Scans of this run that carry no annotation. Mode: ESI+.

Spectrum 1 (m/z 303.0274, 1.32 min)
above 50% of base peak: 218.9834
15-50%: 233.0106, 190.9884
4-15%: 200.9729, 190.0050
below 4%: 218.9590, 195.8544, 138.9017, 94.0394, 205.7944

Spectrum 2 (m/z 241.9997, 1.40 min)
above 50% of base peak: 190.9889, 218.9839
15-50%: 162.9939
4-15%: 134.9990, 153.0096
below 4%: 231.9701

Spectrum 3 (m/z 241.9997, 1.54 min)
above 50% of base peak: 190.9884, 218.9833
15-50%: 162.9934
4-15%: 153.0090, 134.9984
below 4%: 84.9593, 200.9732, 172.9785

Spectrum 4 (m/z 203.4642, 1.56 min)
above 50% of base peak: 100.0239
15-50%: 118.0344, 82.0134
4-15%: 101.0249, 179.9809, 197.9915
below 4%: 119.0354, 164.9913, 83.0143, 174.9753, 198.9932

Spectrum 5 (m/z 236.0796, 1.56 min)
above 50% of base peak: 162.0427
15-50%: 149.0109, 177.0662
below 4%: 236.0800

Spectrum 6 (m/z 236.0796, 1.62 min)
above 50% of base peak: 162.0426
15-50%: 149.0109, 177.0660

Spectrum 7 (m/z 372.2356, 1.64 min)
above 50% of base peak: 154.1335, 198.1233
15-50%: 95.0599
4-15%: 175.1186

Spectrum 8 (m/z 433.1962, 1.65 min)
above 50% of base peak: 236.0794
15-50%: 149.0107, 177.0659
4-15%: 162.0423, 192.0895, 181.9617
below 4%: 194.9967, 192.9982, 212.8463, 236.1071, 133.0153

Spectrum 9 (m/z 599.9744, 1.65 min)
above 50% of base peak: 208.9721, 192.9982, 210.9704
15-50%: 346.9975, 344.9984
4-15%: 194.9968, 191.9457
below 4%: 384.9913, 177.0241, 193.0186, 459.5637, 293.1080, 434.3189, 116.0561, 84.0881

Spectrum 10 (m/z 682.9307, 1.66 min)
above 50% of base peak: 208.9721, 344.9978
15-50%: 192.9983
4-15%: 346.9965, 363.0063
below 4%: 210.9705, 384.9893, 230.9535

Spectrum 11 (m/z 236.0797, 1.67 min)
above 50% of base peak: 162.0427
15-50%: 149.0109, 177.0661
below 4%: 236.0803

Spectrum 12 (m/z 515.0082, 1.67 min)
above 50% of base peak: 208.9727, 344.9989
15-50%: 192.9987
4-15%: 346.9977, 212.8518, 191.9464, 210.9710, 326.9875

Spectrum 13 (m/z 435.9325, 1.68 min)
above 50% of base peak: 208.9724
4-15%: 181.9610, 191.9456, 183.9592, 351.0718
below 4%: 104.0597, 80.0532

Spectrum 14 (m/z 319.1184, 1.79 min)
above 50% of base peak: 184.0638
15-50%: 104.1066, 136.0615

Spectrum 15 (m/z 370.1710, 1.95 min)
above 50% of base peak: 86.0960, 132.1015
15-50%: 173.5056
4-15%: 175.7695
below 4%: 292.4908, 333.6294, 114.1568, 82.0514

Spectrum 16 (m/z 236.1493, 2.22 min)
above 50% of base peak: 236.1489
4-15%: 87.0438, 144.1023
below 4%: 216.9265

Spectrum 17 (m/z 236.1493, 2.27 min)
above 50% of base peak: 236.1490
4-15%: 87.0438, 230.1261, 209.0114, 104.9418

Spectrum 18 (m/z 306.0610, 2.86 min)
above 50% of base peak: 262.0710, 174.0914, 218.0811
15-50%: 216.0655, 190.0862, 234.0761
4-15%: 306.0607, 200.0706, 150.0549, 160.0757, 172.0757, 188.0706, 144.0808, 162.0914
below 4%: 173.0837, 204.0656, 176.0704, 175.0626, 260.0552, 232.0600, 157.0886, 156.0804

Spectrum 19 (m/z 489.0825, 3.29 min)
above 50% of base peak: 177.0544
4-15%: 145.0281, 209.1792
below 4%: 121.9479

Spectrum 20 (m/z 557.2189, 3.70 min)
above 50% of base peak: 133.0603
15-50%: 87.0548
4-15%: 116.0340, 551.1623
below 4%: 298.3122, 423.9310, 169.0691, 121.0192, 131.0687

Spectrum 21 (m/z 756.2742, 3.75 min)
above 50% of base peak: 211.0963
15-50%: 181.0856, 167.0699
4-15%: 315.0547
below 4%: 149.0587, 286.0749, 128.9143, 94.9894, 332.0836, 171.0490

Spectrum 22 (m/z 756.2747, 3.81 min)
above 50% of base peak: 211.0963
15-50%: 181.0856, 167.0700
4-15%: 149.0591, 185.1641

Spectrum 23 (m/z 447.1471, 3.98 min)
above 50% of base peak: 447.1472
4-15%: 315.1037, 86.0960, 221.0169, 328.3113

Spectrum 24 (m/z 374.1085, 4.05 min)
above 50% of base peak: 299.0912, 283.0963
15-50%: 311.0914, 329.1013, 268.0728, 240.0774, 251.0702, 279.0648
4-15%: 211.0748, 285.0736, 223.0750, 239.0701, 175.0379, 124.0388, 301.1062, 86.0962, 163.0395, 360.3875, 219.0439, 137.0590
below 4%: 207.9868, 340.1198

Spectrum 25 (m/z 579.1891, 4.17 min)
above 50% of base peak: 579.1898
15-50%: 255.0646
4-15%: 447.1449
below 4%: 118.9423

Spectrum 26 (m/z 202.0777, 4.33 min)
above 50% of base peak: 86.0960
4-15%: 132.1014
below 4%: 202.0772, 132.1107

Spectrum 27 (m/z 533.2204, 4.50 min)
above 50% of base peak: 533.2208
15-50%: 173.5137
4-15%: 473.1992, 173.4926, 126.2367

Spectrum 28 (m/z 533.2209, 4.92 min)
above 50% of base peak: 533.2208
4-15%: 473.2022, 114.8779, 341.3141

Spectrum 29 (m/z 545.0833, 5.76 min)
above 50% of base peak: 275.9926
15-50%: 246.9925, 123.0437, 294.0026, 233.9831, 258.9922
4-15%: 190.0323, 277.0011, 173.9613, 185.9607, 215.9717, 199.9771, 235.9767, 203.9719, 339.0176, 197.9607, 365.0752, 307.0146, 234.9905, 488.7534, 300.7423, 336.3469

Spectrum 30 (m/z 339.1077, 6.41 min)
above 50% of base peak: 160.0754
15-50%: 132.0803
4-15%: 178.0576, 132.0441, 177.0548, 146.0314
below 4%: 118.0643, 80.0433, 183.0775, 244.8585

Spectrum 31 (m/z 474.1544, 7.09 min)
above 50% of base peak: 329.1562, 215.1383, 179.0341, 177.0323, 86.0962, 313.0700
15-50%: 180.0369, 91.9751, 222.8482

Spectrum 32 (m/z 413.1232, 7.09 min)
above 50% of base peak: 252.1206
15-50%: 343.1358
4-15%: 234.1092, 187.1169

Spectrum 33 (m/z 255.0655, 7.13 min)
above 50% of base peak: 255.0651
15-50%: 173.5167
4-15%: 173.4987, 174.8357, 86.4710, 93.2941

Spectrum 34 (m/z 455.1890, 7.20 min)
above 50% of base peak: 455.1885
4-15%: 182.0620, 286.8060, 428.7795

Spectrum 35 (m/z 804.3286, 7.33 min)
above 50% of base peak: 181.0856, 209.0804
15-50%: 149.0594
4-15%: 224.1124, 177.0544, 193.0858, 121.0646, 191.0694, 206.1021
below 4%: 209.0578, 209.1038, 85.0278, 145.0502, 188.0919, 163.0384, 97.0281, 127.0390, 182.0924, 537.9803

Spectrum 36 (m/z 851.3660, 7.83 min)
above 50% of base peak: 203.0525
15-50%: 437.1780, 393.1881
4-15%: 173.1324, 191.1426

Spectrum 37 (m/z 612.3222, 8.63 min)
above 50% of base peak: 121.0278
15-50%: 122.0313
4-15%: 292.2269, 310.2368, 288.0948, 269.0809, 85.0280, 274.2165, 270.0847
below 4%: 127.0385, 287.0901, 167.0695, 328.2465, 191.1786, 84.0438, 95.0851, 264.2316, 432.1399, 594.1888, 227.1990, 288.0600, 115.1211

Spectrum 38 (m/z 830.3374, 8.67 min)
above 50% of base peak: 322.0863, 268.0754, 298.0860, 340.0969
15-50%: 247.9980, 346.0866, 280.0757, 250.0647, 376.0974, 394.1078, 292.0757, 310.0862, 353.1051, 412.1185, 228.0440, 286.0863, 335.0929, 267.0673, 282.0912, 364.0971, 424.1191, 306.0544

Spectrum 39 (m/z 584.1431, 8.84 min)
above 50% of base peak: 254.0480
4-15%: 153.0178, 209.0264, 177.0542, 208.0423
below 4%: 270.0797, 227.0365, 149.0054

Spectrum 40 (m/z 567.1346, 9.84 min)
above 50% of base peak: 153.0181
15-50%: 301.0715
4-15%: 167.0697, 127.0384
below 4%: 339.1228, 85.0282, 219.0287, 195.0289, 81.0332, 187.0765, 321.1108

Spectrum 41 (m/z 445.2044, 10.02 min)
above 50% of base peak: 445.2043
4-15%: 283.0962, 232.2051, 240.7836

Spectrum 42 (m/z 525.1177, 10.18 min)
above 50% of base peak: 525.1172
4-15%: 387.0851, 385.1058
below 4%: 292.0388, 144.0713

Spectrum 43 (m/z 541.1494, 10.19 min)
above 50% of base peak: 295.0965, 269.0807, 398.1147
15-50%: 383.0912
4-15%: 255.0651, 415.1175, 523.1379, 293.1359
below 4%: 121.0281, 405.0974, 479.2548, 321.0741

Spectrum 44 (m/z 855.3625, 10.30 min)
above 50% of base peak: 397.1466
15-50%: 293.1352, 353.1565
4-15%: 481.2053, 437.2147, 249.1452, 233.1505, 311.1452
below 4%: 335.1439, 603.9064, 114.0416, 284.1039, 207.0620, 273.8913, 397.0961

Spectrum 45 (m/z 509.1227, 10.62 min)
above 50% of base peak: 509.1227
4-15%: 373.0701, 153.0175, 371.0900, 331.0817
below 4%: 154.0210, 265.7515, 130.8814

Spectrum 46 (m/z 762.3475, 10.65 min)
above 50% of base peak: 453.2416, 344.1397
15-50%: 242.1202, 350.2145
4-15%: 231.0439, 275.1989, 525.2635, 345.1464, 407.2381, 324.1997, 453.3127, 307.1750, 107.0850, 252.1060
below 4%: 216.0549, 361.7364, 332.2064, 208.0619, 397.9614, 162.0211, 103.1133, 217.0537

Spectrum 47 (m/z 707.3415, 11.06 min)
above 50% of base peak: 277.2160, 295.2265
15-50%: 249.2210, 398.2366
4-15%: 259.2053, 231.2099, 241.1946, 181.1215, 137.0952, 335.2036, 352.2312, 161.1316, 287.1182, 309.1883, 207.1378, 81.0691, 135.1158, 221.1528, 416.2488, 149.1315, 353.2142, 175.1477

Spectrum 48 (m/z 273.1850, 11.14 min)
above 50% of base peak: 176.1432
4-15%: 204.1738, 202.1598, 232.2046
below 4%: 148.0460, 256.2131

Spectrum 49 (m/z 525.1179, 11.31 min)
above 50% of base peak: 399.0865, 525.1189, 400.0948, 255.0653
15-50%: 271.0600
4-15%: 481.3307, 191.9102, 185.9296

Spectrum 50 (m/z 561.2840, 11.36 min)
above 50% of base peak: 544.3093
15-50%: 526.3014, 500.3203
4-15%: 151.1499, 200.7709, 138.1214

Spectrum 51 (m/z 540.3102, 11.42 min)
above 50% of base peak: 496.3203, 478.3094
15-50%: 143.0268, 201.0924, 463.2867, 168.0584, 118.0856
4-15%: 277.2159, 249.2209, 202.1006, 295.2239, 234.1602, 169.0665, 184.0893, 437.2489
below 4%: 121.1004, 183.0821, 231.2100, 241.1952, 296.9407, 179.1418, 195.9832

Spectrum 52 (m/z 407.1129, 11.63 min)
above 50% of base peak: 407.1130
4-15%: 255.0641, 303.1024, 267.0650
below 4%: 117.0086

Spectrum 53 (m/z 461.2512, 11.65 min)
above 50% of base peak: 461.2510
15-50%: 299.0912
below 4%: 222.9813, 113.1253, 158.8280

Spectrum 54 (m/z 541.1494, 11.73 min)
above 50% of base peak: 281.0810, 255.0652
15-50%: 269.0809, 384.0992, 383.0912, 121.0283
4-15%: 523.1296, 401.1016, 295.0610, 403.0810
below 4%: 421.0904, 405.0960, 415.0815, 307.0601, 387.0852

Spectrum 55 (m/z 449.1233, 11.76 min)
above 50% of base peak: 449.1228
15-50%: 282.0530
4-15%: 284.0692, 255.0649, 417.0986

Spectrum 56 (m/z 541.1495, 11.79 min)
above 50% of base peak: 281.0808, 269.0808, 255.0651
15-50%: 383.0920, 384.0996
4-15%: 217.1218, 401.1012, 523.1372, 121.0280, 403.0810, 281.0461, 405.0969
below 4%: 117.8842, 222.9779, 444.9290

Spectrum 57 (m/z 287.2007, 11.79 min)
above 50% of base peak: 190.1589
4-15%: 218.1906
below 4%: 216.1749, 177.1507

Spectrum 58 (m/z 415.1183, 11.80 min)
above 50% of base peak: 295.0966
4-15%: 321.0375, 178.0544, 181.8569

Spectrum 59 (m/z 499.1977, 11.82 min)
above 50% of base peak: 337.1445
15-50%: 499.1984, 307.0464
4-15%: 128.8916, 291.1379, 244.7966

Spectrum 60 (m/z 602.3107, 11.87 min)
above 50% of base peak: 455.2571
15-50%: 352.2300, 344.1396, 309.1881, 326.2142, 242.1206, 409.2519
4-15%: 231.0422, 308.2033, 334.2198, 277.2153, 335.2038, 437.2455, 162.0218, 294.2421, 362.2143, 295.2273
below 4%: 95.0851, 235.0842, 174.1930, 116.0164, 135.9142

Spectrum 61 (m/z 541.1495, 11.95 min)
above 50% of base peak: 255.0652, 121.0280, 295.0967
4-15%: 269.0807, 415.1192, 405.0611, 523.1400
below 4%: 421.1314, 281.0812, 255.0344, 309.0384, 255.0967, 155.0110, 293.1739, 275.1621, 295.0640, 285.0766

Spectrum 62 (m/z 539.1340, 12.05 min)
above 50% of base peak: 285.0755, 399.0863, 400.0941, 255.0651
15-50%: 539.1321
4-15%: 387.0858
below 4%: 235.2021, 336.7108, 91.0425, 344.8614

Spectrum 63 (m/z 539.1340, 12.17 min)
above 50% of base peak: 269.0805, 399.0859, 400.0940
15-50%: 539.1332, 271.0598
4-15%: 399.0266
below 4%: 285.0758, 400.1539, 403.0833, 255.0640

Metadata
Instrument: Orbitrap Fusion
Method: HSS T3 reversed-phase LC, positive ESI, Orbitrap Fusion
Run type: pooled QC
Data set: Sorghum Root Metabolomics
